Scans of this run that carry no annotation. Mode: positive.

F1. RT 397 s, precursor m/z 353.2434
143.0831: 69; 145.0998: 70; 155.0840: 35; 157.0985: 51; 169.0978: 62; 181.1000: 29; 183.1163: 47; 185.1304: 63; 197.1320: 31; 199.1446: 49; 209.1285: 47; 210.1354: 28; 225.1611: 40; 227.1445: 45; 235.1458: 100; 245.1495: 59; 253.1528: 39; 271.1671: 53; 285.1851: 37; 297.1804: 54; 317.2220: 27; 335.2326: 39

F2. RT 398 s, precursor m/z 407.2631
145.0961: 23; 147.1112: 20; 157.0949: 14; 159.1102: 17; 171.1102: 16; 185.1247: 16; 197.1240: 36; 199.1400: 22; 211.1396: 14; 213.1549: 58; 225.1550: 18; 227.1332: 15; 231.1668: 15; 243.1283: 84; 244.1311: 15; 285.1734: 15; 307.2289: 70; 308.2329: 16; 335.2229: 45; 353.2335: 100; 354.2357: 23; 371.2422: 24

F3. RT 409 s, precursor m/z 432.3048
121.0990: 24; 135.1166: 26; 143.0835: 32; 147.1153: 27; 149.1318: 52; 158.0793: 43; 159.1149: 30; 161.1294: 44; 185.1284: 30; 187.1450: 34; 189.1202: 25; 189.1597: 30; 201.1617: 86; 215.1768: 50; 227.1763: 25; 229.1946: 27; 238.1396: 33; 318.2021: 36; 321.2542: 61; 339.2647: 100; 340.2685: 42; 414.2950: 100

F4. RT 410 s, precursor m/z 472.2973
133.9682: 10; 144.0533: 10; 147.1132: 10; 249.0712: 9; 255.1974: 9; 261.0672: 11; 299.1315: 16; 304.9536: 10; 323.6784: 10; 327.1170: 11; 331.0655: 10; 331.2138: 10; 364.6933: 11; 370.0691: 9; 383.8695: 10; 396.3618: 10; 407.2110: 10; 429.2581: 37; 430.2614: 25; 454.2877: 23; 455.2929: 13; 472.2964: 100

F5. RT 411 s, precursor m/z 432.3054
133.0995: 30; 135.1149: 25; 145.0978: 39; 147.1137: 48; 149.1327: 36; 158.0781: 46; 159.1163: 31; 161.1311: 70; 175.1448: 33; 187.1485: 35; 191.1360: 35; 201.1607: 71; 211.1430: 26; 215.1771: 50; 225.1568: 41; 229.1540: 31; 229.1935: 26; 231.1757: 27; 321.2531: 87; 339.2628: 100; 340.2688: 35; 414.2925: 92

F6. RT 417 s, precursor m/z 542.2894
102.0952: 4; 103.0458: 5; 131.0525: 5; 133.0863: 7; 148.0063: 4; 162.1124: 100; 162.1388: 7; 163.1152: 10; 166.0987: 5; 188.0957: 4; 206.2083: 4; 245.1621: 4; 255.1078: 4; 332.0323: 5; 337.1591: 4; 339.1693: 5; 341.1749: 6; 381.1856: 10; 382.1915: 10; 437.2112: 5; 483.2132: 15; 484.2175: 9

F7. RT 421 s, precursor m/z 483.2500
69.0859: 8; 102.0667: 9; 102.0888: 9; 103.0423: 11; 115.9968: 8; 133.1090: 8; 144.0713: 8; 162.1122: 100; 163.1160: 8; 187.0726: 8; 234.1275: 8; 284.0948: 10; 296.9050: 8; 321.6747: 8; 323.2345: 9; 331.0975: 8; 339.2645: 11; 354.8077: 8; 377.0917: 8; 393.2295: 9; 412.1917: 8; 424.1697: 19

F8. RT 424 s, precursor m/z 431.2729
51.0782: 3; 161.1421: 3; 162.9082: 3; 179.1027: 3; 186.1293: 3; 188.1442: 2; 214.1018: 2; 222.1245: 3; 223.1517: 4; 257.0660: 3; 266.1319: 3; 273.2348: 3; 287.0911: 3; 308.0592: 3; 340.2651: 3; 355.2601: 4; 356.2626: 4; 372.9136: 3; 381.1966: 3; 392.3178: 3; 429.2604: 47; 431.2722: 100

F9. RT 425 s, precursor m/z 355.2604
105.0696: 44; 107.0845: 36; 119.0858: 34; 121.1003: 21; 131.0849: 31; 133.1010: 41; 145.1002: 58; 147.1155: 40; 157.0995: 21; 159.1161: 43; 171.1145: 26; 173.1323: 23; 185.1330: 27; 187.1443: 26; 199.1470: 51; 211.1455: 39; 213.1608: 41; 245.1510: 25; 247.1678: 52; 254.2014: 22; 261.1819: 28; 355.2582: 100

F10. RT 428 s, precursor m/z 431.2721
107.0832: 1; 133.1024: 1; 147.1139: 1; 160.1165: 2; 213.1613: 1; 227.1800: 1; 239.1733: 1; 245.1537: 1; 254.1980: 1; 338.2508: 1; 355.2585: 12; 356.2616: 7; 357.2639: 5; 377.2444: 1; 393.2043: 2; 394.2081: 2; 411.2140: 4; 412.2184: 4; 413.2215: 1; 413.2587: 1; 429.2221: 4; 431.2718: 100

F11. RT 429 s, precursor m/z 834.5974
245.1490: 2; 337.2464: 5; 355.2584: 100; 356.2611: 28; 357.2622: 4; 373.2686: 85; 374.2715: 25; 375.2732: 4; 391.2789: 8; 392.2820: 2; 426.3152: 28; 427.3168: 9; 428.3175: 2; 429.2535: 2; 431.2705: 27; 447.2314: 3; 465.2437: 3; 817.5681: 2

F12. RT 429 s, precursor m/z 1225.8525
355.2585: 54; 356.2610: 16; 373.2686: 100; 374.2707: 28; 375.2733: 3; 391.2797: 7; 799.5607: 6; 800.5670: 3; 817.5697: 18; 818.5725: 10; 819.5776: 3

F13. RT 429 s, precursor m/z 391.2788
105.0692: 15; 107.0851: 9; 119.0851: 14; 133.0997: 20; 145.1007: 18; 147.1156: 19; 157.0999: 9; 159.1140: 18; 161.1304: 13; 171.1150: 9; 193.1199: 8; 199.1446: 11; 213.1599: 41; 227.1744: 9; 245.1502: 11; 247.1681: 9; 261.1814: 12; 273.1788: 10; 319.2361: 9; 337.2456: 9; 355.2584: 100; 356.2606: 17

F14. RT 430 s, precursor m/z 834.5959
337.2443: 5; 338.2543: 2; 355.2577: 100; 356.2608: 26; 357.2623: 3; 373.2679: 90; 374.2707: 24; 375.2740: 5; 391.2768: 10; 392.2801: 3; 426.3146: 28; 427.3167: 7; 429.2520: 3; 431.2697: 33; 465.2439: 3; 817.5668: 3

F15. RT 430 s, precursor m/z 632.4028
102.0673: 5; 124.0792: 12; 133.0833: 14; 146.0934: 8; 177.1127: 8; 213.1583: 6; 227.1769: 5; 261.1815: 5; 337.2442: 9; 345.1377: 5; 355.2567: 100; 356.2600: 25; 357.2654: 5; 373.2703: 13; 374.2756: 9; 429.2245: 9; 431.2689: 10; 447.2358: 27; 448.2391: 15; 465.2458: 36; 467.2510: 5; 483.2533: 6

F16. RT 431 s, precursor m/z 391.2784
105.0686: 11; 119.0844: 9; 133.0993: 11; 145.0991: 10; 147.1147: 17; 159.1157: 15; 161.1293: 13; 171.1142: 10; 173.1279: 10; 175.1472: 10; 185.1298: 11; 187.1442: 9; 199.1453: 12; 207.1347: 12; 213.1600: 42; 215.1742: 10; 227.1748: 9; 245.1492: 10; 247.1638: 9; 261.1789: 11; 355.2570: 100; 356.2597: 19

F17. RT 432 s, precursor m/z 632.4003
102.0663: 27; 117.0904: 8; 124.0789: 15; 133.0831: 23; 145.1022: 7; 146.0927: 11; 155.0951: 7; 159.1115: 7; 166.0885: 7; 177.1072: 16; 188.1067: 8; 227.1742: 7; 245.1455: 7; 355.2570: 100; 356.2589: 38; 373.2639: 13; 431.2666: 19; 447.2343: 31; 448.2379: 9; 465.2415: 38; 466.2462: 11; 467.2426: 8

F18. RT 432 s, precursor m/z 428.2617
119.0855: 7; 131.0842: 6; 133.0988: 6; 145.0980: 8; 147.1148: 6; 159.1123: 12; 187.1429: 10; 199.1445: 14; 209.1282: 6; 211.1467: 8; 213.1597: 15; 241.1871: 9; 245.1480: 8; 254.1983: 7; 319.2354: 7; 337.2468: 11; 355.2566: 100; 356.2612: 38; 374.2726: 8; 393.2066: 6; 411.2115: 18; 412.2175: 7

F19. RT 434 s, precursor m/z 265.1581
97.9664: 24; 105.0679: 26; 110.9740: 25; 133.0975: 24; 143.0558: 23; 145.0949: 33; 152.0628: 30; 153.0202: 25; 159.1144: 25; 161.0676: 26; 169.0652: 30; 170.0726: 63; 176.0768: 22; 177.0817: 29; 183.0824: 29; 189.0786: 26; 206.1103: 56; 215.1131: 62; 224.1191: 100; 227.1741: 22; 232.1232: 22; 233.1267: 64

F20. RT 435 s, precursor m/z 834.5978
102.0681: 3; 113.0560: 2; 124.0792: 5; 133.0850: 6; 146.0925: 6; 177.1089: 9; 232.1273: 3; 245.1502: 3; 337.2486: 4; 355.2583: 96; 356.2623: 28; 357.2638: 3; 373.2695: 100; 374.2716: 24; 375.2717: 5; 391.2753: 8; 426.3153: 32; 427.3184: 9; 429.2570: 3; 431.2693: 19; 449.2772: 3; 817.5719: 3

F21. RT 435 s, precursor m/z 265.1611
97.9667: 14; 105.0669: 11; 106.0703: 11; 134.0441: 10; 145.1009: 9; 147.1172: 13; 152.0618: 11; 159.1131: 18; 163.0705: 9; 173.1302: 18; 178.0816: 15; 186.1378: 16; 187.0965: 12; 203.0991: 24; 206.1127: 16; 215.1156: 22; 224.1212: 100; 233.1250: 34; 235.1026: 10; 237.1644: 10; 253.1024: 11; 255.0997: 9

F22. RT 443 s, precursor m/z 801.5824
102.0689: 4; 124.0802: 4; 133.0859: 8; 146.0926: 6; 155.1002: 3; 159.1165: 2; 166.0907: 3; 177.1116: 4; 221.1404: 3; 245.1544: 5; 247.1694: 4; 319.2446: 3; 337.2516: 5; 338.2544: 2; 355.2603: 100; 356.2630: 26; 357.2736: 7; 358.2801: 4; 371.2524: 2; 373.2708: 36; 374.2715: 10; 375.2758: 3

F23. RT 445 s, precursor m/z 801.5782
102.0684: 9; 124.0799: 5; 133.0853: 13; 144.0762: 4; 146.0909: 5; 159.1124: 3; 168.1053: 3; 177.1114: 9; 227.1741: 5; 232.1292: 3; 245.1528: 4; 247.1657: 4; 261.1767: 3; 337.2496: 4; 338.2473: 3; 355.2587: 100; 356.2635: 29; 357.2688: 4; 373.2694: 39; 374.2728: 10; 375.2730: 5; 391.1124: 4

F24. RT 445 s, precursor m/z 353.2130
105.0704: 86; 107.0868: 50; 119.0869: 57; 131.0857: 58; 133.0990: 62; 135.1187: 44; 145.0995: 95; 147.1145: 55; 157.1002: 60; 159.1150: 65; 161.1317: 63; 171.1141: 46; 183.1131: 50; 185.1317: 73; 199.1471: 100; 211.1427: 81; 213.1628: 65; 227.1372: 47; 247.1682: 63; 254.1995: 75; 259.1628: 69; 273.1873: 47

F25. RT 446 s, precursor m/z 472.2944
109.0756: 4; 145.0987: 6; 173.0271: 4; 175.1436: 5; 189.1619: 5; 201.1651: 4; 203.2271: 4; 213.1552: 4; 224.1131: 5; 297.2532: 5; 322.2527: 5; 397.2675: 13; 398.2740: 4; 414.2945: 4; 415.2669: 5; 415.2974: 4; 431.2708: 9; 454.2831: 14; 455.2848: 6; 462.2960: 4; 470.2499: 5; 472.2959: 100

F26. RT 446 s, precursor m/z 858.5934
102.0653: 4; 133.0853: 3; 177.1109: 5; 201.1586: 2; 305.1775: 3; 318.1965: 3; 321.2496: 3; 339.2609: 10; 340.2645: 4; 355.2574: 4; 373.2656: 3; 414.2928: 100; 415.2961: 37; 416.3009: 6; 432.3021: 30; 433.3055: 8; 447.2388: 4; 450.3123: 20; 451.3170: 9; 453.1746: 3; 454.1857: 2; 488.2563: 4

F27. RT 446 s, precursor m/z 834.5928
102.0657: 4; 124.0806: 6; 133.0825: 6; 155.1000: 4; 166.0822: 4; 177.1110: 5; 221.1366: 4; 319.2384: 3; 337.2458: 4; 355.2569: 87; 356.2591: 43; 357.2663: 4; 373.2658: 100; 374.2720: 37; 375.2682: 5; 391.2765: 9; 426.3126: 33; 427.3182: 10; 429.2126: 4; 431.2704: 22; 506.2641: 3; 817.5602: 6

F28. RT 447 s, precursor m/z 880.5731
102.0659: 4; 133.0850: 6; 136.0693: 4; 161.1196: 3; 210.1077: 3; 355.2523: 3; 414.2963: 7; 415.2992: 8; 417.3263: 3; 431.2678: 5; 432.2960: 3; 450.3081: 3; 451.3047: 3; 469.2891: 4; 469.7871: 5; 472.2957: 100; 473.2984: 25; 474.3017: 9; 475.3245: 15; 488.2556: 5; 506.2700: 3; 535.9915: 3

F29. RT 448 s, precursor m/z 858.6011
102.0660: 9; 124.0804: 10; 175.1468: 7; 177.1103: 15; 221.1302: 8; 267.1477: 6; 321.2615: 7; 355.2607: 10; 373.2713: 7; 414.2968: 100; 415.2999: 19; 432.3039: 32; 433.3177: 7; 447.2579: 8; 448.2553: 8; 450.3096: 20; 451.3172: 7; 453.1854: 15; 465.2505: 9; 488.2731: 7; 855.5143: 9; 856.5576: 6

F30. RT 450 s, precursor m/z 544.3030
124.0840: 10; 133.0865: 8; 137.0653: 6; 144.1022: 7; 162.1131: 100; 163.1196: 13; 171.0895: 6; 174.0690: 6; 177.1126: 7; 190.1186: 5; 254.1243: 5; 284.1394: 5; 375.2140: 5; 383.1965: 9; 399.0847: 5; 411.2088: 5; 422.1993: 7; 447.2484: 5; 485.2306: 12; 486.2197: 6; 488.2647: 6; 489.7803: 5

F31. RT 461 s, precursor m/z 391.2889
107.0865: 27; 119.0854: 29; 122.1099: 25; 133.1044: 26; 145.1026: 46; 147.1169: 73; 159.1179: 38; 161.1342: 33; 171.1201: 30; 181.1267: 38; 199.1505: 48; 201.1646: 28; 211.1515: 37; 213.1639: 32; 215.1815: 31; 309.2559: 38; 319.2446: 26; 327.2677: 44; 337.2567: 43; 355.2669: 100; 356.2722: 28; 357.2839: 25

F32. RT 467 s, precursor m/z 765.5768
161.1335: 4; 175.1509: 4; 189.1657: 4; 195.1380: 4; 215.1827: 5; 235.1696: 3; 247.1697: 4; 261.1877: 7; 263.2024: 4; 321.2596: 3; 337.2588: 11; 339.2690: 10; 355.2672: 34; 356.2729: 13; 357.2837: 100; 358.2875: 20; 359.2910: 4; 373.2784: 25; 374.2803: 6; 375.2924: 7; 391.2874: 9; 392.2890: 4

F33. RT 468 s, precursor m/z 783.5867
135.1188: 4; 161.1360: 3; 215.1824: 5; 221.1566: 4; 223.1701: 3; 235.1722: 3; 309.2586: 3; 321.2590: 5; 337.2588: 8; 339.2736: 13; 340.2765: 4; 355.2668: 24; 356.2712: 7; 357.2838: 100; 358.2852: 24; 359.2888: 4; 373.2789: 19; 374.2843: 5; 375.2924: 10; 391.1204: 7; 391.2899: 8; 393.1308: 3

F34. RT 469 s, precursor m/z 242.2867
93.0743: 9; 100.1198: 9; 123.0851: 11; 131.0929: 11; 133.0712: 10; 137.1305: 10; 140.0744: 9; 150.0710: 9; 150.1148: 10; 160.1252: 11; 173.1317: 15; 177.0825: 11; 181.2115: 10; 189.0435: 10; 202.1181: 12; 206.1223: 12; 214.2547: 12; 221.9100: 9; 226.1048: 9; 227.0743: 11; 231.0937: 9; 242.2854: 100

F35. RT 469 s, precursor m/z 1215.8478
126.0557: 6; 204.0859: 6; 358.2854: 6; 429.2609: 5; 431.2527: 9; 435.2545: 9; 448.2658: 5; 465.2566: 6; 625.3953: 11; 805.5349: 6; 819.5130: 10; 820.5389: 14; 821.5379: 92; 822.5367: 45; 823.5483: 100; 824.5543: 57; 824.6844: 6; 825.5527: 20; 826.5439: 6; 827.5540: 8; 841.5703: 5; 842.5743: 6

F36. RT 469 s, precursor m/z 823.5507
146.0968: 10; 188.1018: 13; 249.1592: 8; 315.1289: 8; 413.2701: 15; 414.2801: 10; 429.2470: 12; 430.2569: 12; 431.2807: 25; 433.2798: 8; 437.1984: 100; 438.2045: 14; 447.2457: 18; 453.1896: 10; 465.2689: 11; 467.2703: 8; 600.8854: 8; 618.1742: 8; 805.5495: 9; 806.5621: 8; 821.5309: 16; 823.5571: 26

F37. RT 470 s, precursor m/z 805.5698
413.2731: 100; 414.2760: 37; 415.2839: 11; 416.2874: 2; 431.2840: 4

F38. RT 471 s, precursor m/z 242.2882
95.0892: 8; 97.9697: 10; 107.0874: 9; 119.0893: 10; 123.0567: 8; 131.9800: 9; 143.0855: 12; 167.0480: 10; 172.8941: 8; 184.2077: 9; 185.1288: 8; 186.9317: 10; 190.0949: 10; 196.0885: 10; 201.0603: 8; 206.1172: 10; 220.0902: 8; 224.1284: 8; 227.0807: 9; 228.1213: 8; 237.0303: 8; 242.2879: 100

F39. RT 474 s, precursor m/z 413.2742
93.1265: 1; 107.0856: 4; 111.0814: 1; 119.0889: 12; 122.1128: 1; 133.1053: 1; 135.0845: 3; 135.1228: 1; 159.1163: 1; 161.1380: 2; 199.1477: 1; 241.1586: 1; 261.0814: 1; 270.1259: 1; 279.2180: 1; 355.2755: 2; 357.2826: 5; 358.2850: 3; 393.2805: 1; 395.2515: 1; 411.2419: 2; 413.2732: 100

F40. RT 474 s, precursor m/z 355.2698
105.0719: 59; 107.0890: 51; 109.1043: 52; 119.0879: 33; 121.1036: 47; 131.0894: 43; 133.1048: 69; 134.1041: 33; 135.1195: 62; 145.1027: 67; 147.1219: 100; 149.1351: 63; 159.1209: 34; 161.1354: 71; 173.1323: 52; 175.1516: 54; 181.1232: 41; 201.1660: 78; 215.1829: 77; 225.1626: 37; 247.1724: 85; 261.1884: 37

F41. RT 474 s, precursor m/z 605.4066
133.0891: 14; 145.1051: 10; 161.1386: 11; 177.1181: 10; 299.1401: 12; 309.2617: 15; 331.1372: 16; 355.2674: 27; 357.2816: 13; 373.2758: 21; 392.2535: 22; 392.7531: 20; 401.2628: 100; 401.7630: 23; 402.2654: 13; 410.2701: 45; 410.7688: 21; 411.2378: 15; 429.2453: 10; 447.2498: 27; 449.2712: 11; 465.2575: 11

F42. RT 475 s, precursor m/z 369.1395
117.0355: 9; 136.0546: 7; 137.0625: 8; 145.0310: 60; 146.0360: 11; 149.0624: 14; 151.0407: 4; 151.0782: 10; 161.0622: 19; 162.0651: 2; 175.0772: 5; 177.0579: 100; 178.0620: 11; 219.0686: 6; 221.0636: 4; 222.0709: 2; 225.0943: 10; 253.0898: 23; 254.0936: 3; 285.1159: 20; 286.1192: 2

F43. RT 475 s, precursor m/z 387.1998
110.9849: 4; 145.1047: 11; 147.1186: 15; 149.1351: 6; 161.1358: 6; 175.0184: 100; 176.0234: 6; 193.0306: 7; 199.1533: 4; 215.1894: 4; 227.0522: 10; 231.0806: 14; 232.0827: 4; 245.1590: 4; 275.0722: 13; 276.0742: 5; 309.2594: 17; 331.1359: 47; 332.1380: 8; 337.2606: 7; 355.2638: 5; 387.1941: 8

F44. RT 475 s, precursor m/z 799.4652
177.1172: 2; 309.2624: 4; 355.2689: 9; 356.2704: 5; 373.2788: 14; 374.2816: 6; 387.1967: 3; 391.2892: 20; 392.2920: 4; 393.2915: 2; 401.2625: 4; 409.1816: 91; 409.2590: 4; 410.1848: 16; 410.2579: 4; 411.1884: 3; 413.2724: 100; 414.2738: 6; 429.2357: 3; 431.2794: 4; 437.2009: 3; 605.4042: 2

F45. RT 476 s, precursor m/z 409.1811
119.0893: 17; 133.1056: 27; 145.1014: 50; 147.1184: 17; 149.1360: 31; 159.1199: 17; 161.1334: 16; 177.0584: 17; 225.1679: 13; 245.1645: 18; 247.1808: 14; 254.0628: 13; 259.1713: 14; 309.2634: 70; 310.2606: 28; 330.8399: 13; 337.2581: 27; 355.2712: 31; 356.2697: 22; 357.2832: 22; 358.2850: 14; 409.1805: 100

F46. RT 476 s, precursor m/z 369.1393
117.0362: 14; 136.0546: 7; 137.0620: 9; 145.0308: 76; 146.0360: 8; 149.0625: 9; 151.0422: 4; 151.0785: 7; 161.0622: 24; 162.0662: 4; 175.0773: 3; 177.0579: 100; 178.0607: 9; 219.0692: 4; 221.0627: 5; 225.0946: 6; 253.0904: 22; 254.0950: 3; 285.1162: 18; 286.1185: 4

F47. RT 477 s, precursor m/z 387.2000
117.0741: 13; 119.0923: 11; 133.1036: 16; 135.1163: 10; 143.0840: 10; 145.1037: 25; 147.0846: 13; 147.1201: 18; 149.1344: 18; 159.1180: 9; 161.1372: 18; 175.0183: 100; 175.1559: 9; 176.0197: 20; 199.1503: 18; 201.1663: 14; 213.1628: 17; 231.0749: 12; 245.1597: 12; 275.0746: 19; 309.2602: 22; 331.1336: 53

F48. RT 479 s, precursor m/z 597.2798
124.0802: 15; 177.0569: 23; 199.1022: 12; 207.8017: 9; 238.1133: 8; 283.1493: 9; 286.1355: 9; 297.1263: 45; 298.1339: 20; 311.1406: 100; 311.1904: 10; 312.1441: 31; 313.1602: 10; 429.2267: 11; 429.3692: 9; 437.2025: 17; 443.2073: 9; 447.2378: 11; 451.2146: 12; 506.2359: 13; 580.2596: 10; 597.2799: 83

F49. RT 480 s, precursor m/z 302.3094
95.0912: 4; 102.0897: 6; 130.9977: 4; 140.9961: 3; 149.1343: 3; 154.0519: 3; 178.8755: 3; 198.1100: 4; 198.9857: 4; 201.1647: 4; 229.1222: 3; 231.1456: 5; 234.1046: 3; 234.9447: 3; 239.1361: 4; 240.2717: 6; 243.2060: 3; 245.8948: 3; 258.2864: 9; 284.2963: 14; 285.3016: 6; 302.3096: 100

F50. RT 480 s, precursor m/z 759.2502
113.0592: 6; 124.0834: 7; 146.0996: 6; 177.0587: 13; 178.0656: 6; 241.1397: 7; 245.0793: 7; 245.0995: 6; 285.1158: 9; 286.1130: 5; 299.1442: 12; 356.2759: 6; 369.1404: 16; 391.1209: 100; 392.1255: 21; 393.1296: 5; 409.1292: 12; 437.1990: 30; 438.2037: 6; 439.1987: 5; 475.1787: 27; 476.1880: 9

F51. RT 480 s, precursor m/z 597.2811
146.0419: 14; 146.0948: 13; 177.0568: 21; 210.1125: 15; 239.1251: 18; 264.0732: 16; 279.1218: 21; 283.1440: 24; 285.1302: 32; 297.1261: 57; 298.1299: 17; 311.1432: 98; 312.1448: 19; 313.1621: 31; 327.3096: 14; 354.3689: 14; 369.6589: 15; 411.0783: 18; 437.1939: 17; 443.1084: 14; 521.4107: 14; 597.2812: 100

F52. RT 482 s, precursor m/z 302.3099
102.0948: 3; 106.0880: 10; 138.0963: 3; 147.1212: 4; 173.1322: 4; 180.1086: 3; 193.1052: 3; 198.0419: 4; 212.9566: 4; 213.0901: 3; 216.1857: 3; 229.0862: 4; 240.2752: 6; 246.9746: 3; 258.2866: 5; 263.9151: 4; 268.9474: 4; 273.1230: 4; 279.0781: 3; 284.2943: 11; 285.3075: 7; 302.3095: 100

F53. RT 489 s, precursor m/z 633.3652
102.0674: 10; 119.0876: 13; 130.0509: 13; 130.0901: 20; 131.0586: 11; 131.0870: 12; 144.1021: 26; 145.1020: 17; 148.0976: 11; 159.1214: 20; 162.0249: 10; 169.0995: 10; 171.1209: 10; 172.1312: 10; 178.0576: 11; 197.1303: 14; 274.1161: 15; 304.0281: 10; 313.2108: 12; 437.1967: 23; 456.3243: 14; 633.3629: 100

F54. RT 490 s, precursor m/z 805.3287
133.0903: 3; 413.2694: 12; 414.2662: 3; 437.1971: 100; 438.2001: 25; 439.2070: 9; 440.2184: 2

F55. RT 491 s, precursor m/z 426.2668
109.0988: 8; 123.1194: 13; 135.0804: 7; 142.0100: 7; 155.0108: 20; 161.1353: 7; 211.0932: 8; 215.0321: 7; 229.2226: 8; 253.1945: 9; 254.2507: 21; 269.1094: 8; 273.2502: 8; 285.2460: 100; 286.2514: 24; 307.0510: 13; 317.6637: 8; 342.0867: 9; 355.2621: 7; 360.2556: 8; 409.2011: 9; 416.2032: 7

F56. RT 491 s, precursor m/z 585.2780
102.0708: 5; 133.0881: 3; 174.0835: 3; 180.0999: 4; 225.1096: 4; 226.1134: 4; 236.1088: 3; 237.1066: 3; 238.1149: 12; 239.1198: 7; 241.1326: 8; 253.1363: 100; 254.1413: 28; 255.1465: 4; 317.1519: 4; 327.1409: 4; 338.1970: 3; 345.1490: 57; 346.1523: 12; 437.1917: 3; 465.2516: 3; 585.2755: 10

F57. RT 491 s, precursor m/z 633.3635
91.0602: 10; 103.0385: 9; 130.0883: 46; 133.0895: 17; 144.1018: 14; 145.1050: 15; 148.1001: 10; 165.0547: 10; 184.1236: 11; 197.0941: 12; 233.0773: 14; 241.1960: 10; 245.0439: 11; 274.1136: 12; 372.6908: 10; 411.2587: 11; 412.2513: 13; 416.9091: 10; 425.5210: 10; 437.1960: 18; 438.2056: 11; 633.3663: 100

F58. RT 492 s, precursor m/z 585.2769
225.1053: 6; 226.1143: 6; 236.1116: 5; 238.1117: 17; 239.1179: 3; 240.1258: 4; 241.1376: 10; 253.1362: 100; 254.1402: 35; 309.1281: 4; 318.1598: 3; 345.1486: 48; 346.1519: 8; 347.1449: 3; 429.2464: 3; 431.2520: 4; 432.2469: 4; 437.1970: 6; 439.1862: 3; 467.2691: 4; 567.2795: 3; 585.2789: 5

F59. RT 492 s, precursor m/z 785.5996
161.1345: 4; 175.1510: 4; 195.1419: 4; 201.1659: 4; 215.1830: 4; 275.2070: 6; 285.1145: 8; 309.2632: 7; 310.2645: 4; 339.2713: 5; 355.2669: 9; 356.2678: 5; 357.2823: 100; 358.2867: 30; 359.2911: 5; 369.1350: 12; 373.2787: 17; 374.2844: 6; 375.2916: 5; 391.1220: 5; 391.2910: 8; 437.1908: 7

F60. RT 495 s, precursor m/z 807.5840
201.1653: 3; 357.2826: 33; 358.2848: 12; 359.2869: 2; 413.2705: 33; 414.2745: 12; 415.2869: 100; 416.2896: 29; 417.2927: 5; 431.2490: 5; 433.2977: 15; 434.3017: 3; 437.1978: 3; 449.2633: 13; 450.2667: 2; 787.5220: 3; 805.5435: 2

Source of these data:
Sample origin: Homo sapiens
Mass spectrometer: maXis
Study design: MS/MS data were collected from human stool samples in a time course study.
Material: stool
Method: maXis instrument, MS/MS
Title: Human Stool Study from Human Stool
Accession: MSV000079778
